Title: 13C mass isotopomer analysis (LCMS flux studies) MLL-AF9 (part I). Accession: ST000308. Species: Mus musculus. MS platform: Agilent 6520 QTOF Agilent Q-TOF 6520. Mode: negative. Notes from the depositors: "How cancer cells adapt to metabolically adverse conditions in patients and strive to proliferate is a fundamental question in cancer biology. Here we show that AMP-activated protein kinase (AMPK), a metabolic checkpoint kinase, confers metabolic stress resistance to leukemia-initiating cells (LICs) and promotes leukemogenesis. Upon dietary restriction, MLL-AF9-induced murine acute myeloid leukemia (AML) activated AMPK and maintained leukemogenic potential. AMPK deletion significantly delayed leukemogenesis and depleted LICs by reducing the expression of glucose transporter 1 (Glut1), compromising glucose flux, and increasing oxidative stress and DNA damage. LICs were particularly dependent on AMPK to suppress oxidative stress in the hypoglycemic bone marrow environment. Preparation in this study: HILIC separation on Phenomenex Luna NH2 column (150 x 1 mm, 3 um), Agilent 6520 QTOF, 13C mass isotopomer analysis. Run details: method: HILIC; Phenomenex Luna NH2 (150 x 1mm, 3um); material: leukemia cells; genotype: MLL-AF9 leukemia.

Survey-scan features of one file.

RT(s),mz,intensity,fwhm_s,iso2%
652,758.918,2.6e3,28,-
652,406.157,1.6e3,97,-
652,329.089,1.3e3,14,-
652,330.078,1.3e3,33,-
654,877.444,2.9e3,25,-
654,859.454,2.3e3,26,-
654,249.973,1.4e3,41,-
654,693.863,1.2e3,9,-
658,177.033,1.3e3,17,-
661,304.062,1.4e3,39,-
661,401.048,1.3e3,66,-
663,176.982,1.8e3,25,-
663,331.101,1.4e3,6,-
664,804.560,1.9e3,12,-
665,797.534,1.7e3,13,-
665,289.057,1.6e3,6,-
665,780.520,1.2e3,14,-
666,328.755,2.3e3,45,-
667,210.840,2.2e3,36,-
668,445.136,1.7e3,12,-
668,562.586,1.6e3,39,-
668,401.044,1.3e3,8,-
668,330.752,1.2e3,47,-
669,118.969,3.2e3,45,-
669,502.630,2.5e3,40,-
669,272.794,2.3e3,47,-
669,217.023,1.4e3,25,-
669,912.460,1.2e3,86,-
670,271.155,2.4e3,100,-
670,500.634,1.8e3,38,-
670,558.592,1.5e3,36,-
670,280.979,1.4e3,42,-
671,249.032,4.9e3,6,-
671,150.885,3.7e3,68,-
671,504.628,1.9e3,36,-
671,501.097,1.5e3,17,-
672,444.672,2.7e3,41,-
672,442.675,2.7e3,35,-
672,446.669,1.6e3,45,-
672,331.105,1.3e3,10,-
673,326.758,3.0e3,43,-
673,136.890,2.0e3,217,-
673,131.046,1.6e3,20,-
674,134.894,5.0e3,226,-
674,380.256,3.5e3,11,-
674,314.903,1.7e3,79,-
675,380.254,3.1e3,10,-
675,260.918,2.2e3,62,-
675,445.130,1.5e3,42,-
676,257.924,3.1e3,123,-
676,560.589,1.9e3,39,-
677,152.882,3.8e3,67,-
677,223.020,2.7e3,39,-
677,154.879,1.5e3,41,-
677,212.838,1.4e3,31,-
678,305.022,2.7e3,24,-
678,324.761,1.5e3,47,-
678,145.059,1.5e3,29,-
678,387.025,1.5e3,32,-
678,384.717,1.5e3,30,-
678,804.564,1.5e3,15,-
679,142.020,3.5e3,44,-
679,465.150,2.3e3,28,-
680,819.593,4.6e3,171,-
680,705.991,1.9e3,9,-
680,900.593,1.3e3,45,-
680,806.990,1.2e3,7,-
681,259.920,2.5e3,124,-
681,334.128,2.5e3,13,-
681,208.843,1.7e3,50,-
681,329.921,1.6e3,49,-
681,161.056,1.6e3,9,-
682,271.156,2.3e3,103,-
682,386.714,1.6e3,34,-
683,94.924,4.3e3,65,-
685,165.039,4.5e3,10,-
685,276.932,2.1e3,75,-
685,267.071,1.4e3,11,-
687,330.918,5.1e3,113,46
687,249.032,4.9e3,12,-
687,828.602,1.3e3,36,-
687,333.135,1.3e3,5,-
689,347.090,1.3e3,30,-
690,250.038,1.6e3,12,-
691,327.035,2.7e3,16,-
692,305.017,2.4e3,7,-
692,360.959,1.4e3,8,-
692,501.099,1.2e3,59,-
693,303.001,3.5e3,9,-
693,171.006,2.6e3,7,-
693,152.996,1.3e3,7,-
694,191.066,3.5e3,10,-
695,179.055,3.6e3,8,-
696,233.077,3.2e3,9,-
696,179.053,2.9e3,11,-
696,804.560,1.7e3,42,-
696,298.028,1.6e3,9,-
696,232.093,1.6e3,8,-
696,326.034,1.4e3,6,-
697,299.024,6.1e3,10,-
697,177.033,1.6e3,12,-
697,218.078,1.3e3,7,-
698,249.032,5.2e3,7,-
699,219.063,1.3e3,6,-
699,582.518,1.2e3,50,-
699,248.044,1.2e3,15,-
700,669.457,1.8e3,12,-
701,347.088,1.4e3,10,-
701,433.191,1.4e3,10,-
701,331.100,1.2e3,11,-
702,152.937,2.1e3,91,-
703,252.053,1.5e3,9,-
704,256.234,1.4e3,117,-
706,176.982,2.7e3,35,-
706,852.506,2.3e3,124,-
708,366.056,1.4e3,10,-
708,863.555,1.3e3,48,-
708,378.240,1.3e3,13,-
708,412.079,1.3e3,9,-
709,312.111,1.6e3,8,-
709,412.072,1.4e3,7,-
710,327.032,2.6e3,15,-
711,249.032,4.8e3,5,-
711,260.919,1.4e3,14,-
711,389.114,1.2e3,13,-
712,411.125,2.3e3,9,-
715,1066.324,1.8e3,15,-
716,328.060,3.7e3,8,-
716,288.066,2.0e3,19,-
717,772.504,1.5e3,23,-
717,347.085,1.5e3,6,-
718,465.150,2.2e3,10,-
720,249.028,5.2e3,8,-
720,522.109,1.9e3,96,-
720,260.917,1.7e3,40,-
720,445.131,1.4e3,20,-
721,136.935,1.6e3,77,-
722,312.907,4.0e3,105,-
722,507.204,2.1e3,11,-
723,406.153,1.3e3,10,-
723,888.580,1.2e3,80,-
725,276.931,1.8e3,37,-
725,638.210,1.5e3,50,-
726,249.033,5.0e3,14,-
726,324.091,3.3e3,10,-
726,585.362,1.5e3,12,-
726,452.165,1.3e3,10,-
727,804.550,1.2e3,11,-
728,331.103,1.6e3,60,-
729,199.803,1.5e3,171,-
730,820.578,3.3e3,227,-
730,336.897,1.6e3,61,-
732,243.061,1.9e3,8,-
732,248.042,1.5e3,42,-
732,853.510,1.3e3,117,-
733,797.546,2.3e3,167,-
733,285.095,1.8e3,8,-
733,854.504,1.7e3,126,-
734,271.098,1.7e3,47,-
734,137.035,1.5e3,8,-
734,747.509,1.3e3,18,-
735,331.917,1.3e3,30,-
736,160.841,3.0e3,128,-
737,822.559,1.6e3,85,-
737,306.077,1.5e3,11,-
737,113.023,1.4e3,8,-
738,174.954,1.3e3,32,-
738,517.147,1.2e3,51,-
739,805.985,6.0e3,4,-
739,487.278,1.3e3,44,-
740,195.038,1.9e3,14,-
740,844.600,1.5e3,124,-
741,529.171,1.9e3,22,-
741,744.542,1.4e3,155,-
741,388.135,1.3e3,9,-
742,326.035,1.5e3,29,-
742,804.567,1.4e3,30,-
743,285.099,1.5e3,48,-
743,304.062,1.5e3,68,-
743,204.087,1.4e3,5,-
744,177.020,1.3e3,20,-
745,162.838,2.7e3,146,-
745,314.906,1.4e3,19,-
746,124.014,5.2e3,8,-
747,274.140,3.3e3,12,-
747,215.032,1.3e3,22,-
748,296.121,1.4e3,11,-
749,331.104,2.0e3,32,-
749,276.049,1.2e3,48,-
749,173.955,1.2e3,38,-
750,347.089,1.9e3,44,-
750,389.118,1.5e3,82,-
751,795.550,5.6e3,161,-
752,211.078,1.3e3,12,-
753,195.810,2.6e3,204,-
753,388.131,2.0e3,27,-
753,233.922,1.4e3,23,-
753,406.158,1.3e3,100,-
754,345.088,3.7e3,88,-
754,423.094,1.4e3,13,53
